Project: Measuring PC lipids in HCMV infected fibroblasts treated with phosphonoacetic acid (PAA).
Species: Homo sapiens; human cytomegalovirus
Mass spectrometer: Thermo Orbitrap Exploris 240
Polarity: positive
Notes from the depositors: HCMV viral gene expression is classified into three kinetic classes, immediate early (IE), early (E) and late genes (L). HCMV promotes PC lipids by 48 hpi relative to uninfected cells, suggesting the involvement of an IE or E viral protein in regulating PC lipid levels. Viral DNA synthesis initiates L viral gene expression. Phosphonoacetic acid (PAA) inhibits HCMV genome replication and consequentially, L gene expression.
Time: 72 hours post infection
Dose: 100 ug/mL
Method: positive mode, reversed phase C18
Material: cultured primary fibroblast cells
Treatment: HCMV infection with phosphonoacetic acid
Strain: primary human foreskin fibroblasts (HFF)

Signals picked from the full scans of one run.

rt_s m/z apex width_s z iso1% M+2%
288 425.2146 1.5e5 26 - - -
288 489.1280 1.2e5 10 - - -
288 289.2737 7.8e4 35 - - -
288 476.3216 7.8e4 26 - - -
288 666.4341 6.8e4 11 - - -
289 355.2818 7.0e5 12 - - -
289 462.3061 9.7e4 23 - - -
289 434.4204 6.3e4 9 - - -
289 333.3000 6.1e4 8 - - -
290 438.2977 4.6e5 12 1 30 -
290 430.3890 2.7e5 13 1 35 -
290 344.3159 9.7e4 13 - - -
290 776.4734 8.7e4 14 - - -
290 527.3172 6.9e4 6 - - -
290 468.3080 6.7e4 10 - - -
290 548.2955 6.2e4 12 - - -
290 348.2898 6.1e4 8 - - -
291 339.2505 1.7e5 10 - - -
291 513.8425 1.6e5 10 - - -
291 350.3265 1.0e5 11 - - -
291 490.3373 9.3e4 36 1 43 -
291 392.3735 7.5e4 7 - - -
291 363.3105 7.3e4 8 - - -
291 371.2558 7.2e4 7 - - -
291 527.4348 6.1e4 33 - - -
292 570.4573 1.8e5 41 1 35 -
292 548.3708 1.5e5 14 1 31 -
292 356.2854 1.2e5 12 - - -
292 506.3238 1.1e5 10 - - -
292 335.2216 7.7e4 24 - - -
293 760.5797 1.0e5 11 - - -
293 299.2579 7.5e4 15 - - -
293 440.3136 6.8e4 8 - - -
293 280.2635 6.6e4 10 - - -
293 556.3973 1.5e5 10 - - -
293 716.5517 1.2e5 9 - - -
293 237.0792 6.4e4 21 - - -
294 510.3552 2.4e5 13 1 31 -
295 650.4391 1.5e5 9 - - -
295 311.0980 1.1e5 9 - - -
295 389.3262 8.8e4 13 - - -
295 428.3371 7.6e4 21 - - -
296 412.3113 9.4e4 11 - - -
296 255.2318 8.8e4 49 - - -
296 268.2635 6.1e4 11 - - -
297 672.5253 1.3e5 9 - - -
297 370.3313 1.1e5 9 - - -
297 372.2168 7.3e4 6 - - -
298 482.3604 5.5e5 10 1 28 -
298 427.3029 3.7e5 9 1 21 -
298 367.3361 2.9e5 8 - - -
298 300.2897 8.7e4 9 - - -
298 376.3421 8.2e4 12 - - -
298 311.2557 6.5e4 4 - - -
299 385.3464 5.3e5 8 1 37 -
299 411.3081 4.7e5 11 - - -
299 381.2977 3.9e5 11 1 24 -
299 371.1012 1.7e5 35 - - -
299 480.3449 1.5e5 13 - - -
299 689.4914 1.2e5 7 2 52 -
299 387.3106 1.0e5 10 - - -
299 244.2271 7.0e4 16 - - -
299 712.0071 6.9e4 7 - - -
299 506.4201 6.1e4 7 - - -
300 464.3133 2.9e5 11 1 23 -
300 628.4990 1.9e5 9 - - -
300 614.4836 1.3e5 40 - - -
300 355.0698 1.2e5 43 - - -
300 676.4546 1.2e5 11 - - -
300 667.4787 1.0e5 4 - - -
300 688.4297 8.8e4 10 - - -
300 674.4143 6.5e4 6 - - -
300 495.4136 6.4e4 11 - - -
301 584.4726 1.9e5 16 - - -
301 356.9093 1.2e5 24 - - -
301 554.3217 1.2e5 6 - - -
301 536.3710 9.3e4 13 - - -
301 554.1762 9.2e4 16 - - -
301 493.3756 6.9e4 4 - - -
301 587.3087 6.7e4 13 - - -
301 427.2826 6.3e4 8 - - -
301 506.4413 6.0e4 6 - - -
302 532.3394 3.6e5 9 1 36 -
302 511.5194 2.4e5 12 - - -
302 305.2474 2.4e5 11 - - -
302 438.3788 2.0e5 25 - - -
302 279.2487 1.8e5 9 - - -
302 315.1379 1.5e5 8 - - -
302 367.2819 1.0e5 10 - - -
302 675.1474 7.1e4 23 - - -
303 576.4173 3.8e5 19 1 40 -
303 526.4310 2.1e5 37 - - -
303 623.4527 1.5e5 6 - - -
303 645.4660 1.2e5 6 2 110 -
303 664.5264 6.8e4 11 - - -
303 738.4254 6.3e4 5 - - -
303 377.3262 6.0e4 26 - - -
304 508.3759 4.3e5 11 1 39 -
304 562.4017 2.6e5 17 1 45 -
304 540.4468 2.1e5 15 1 31 -
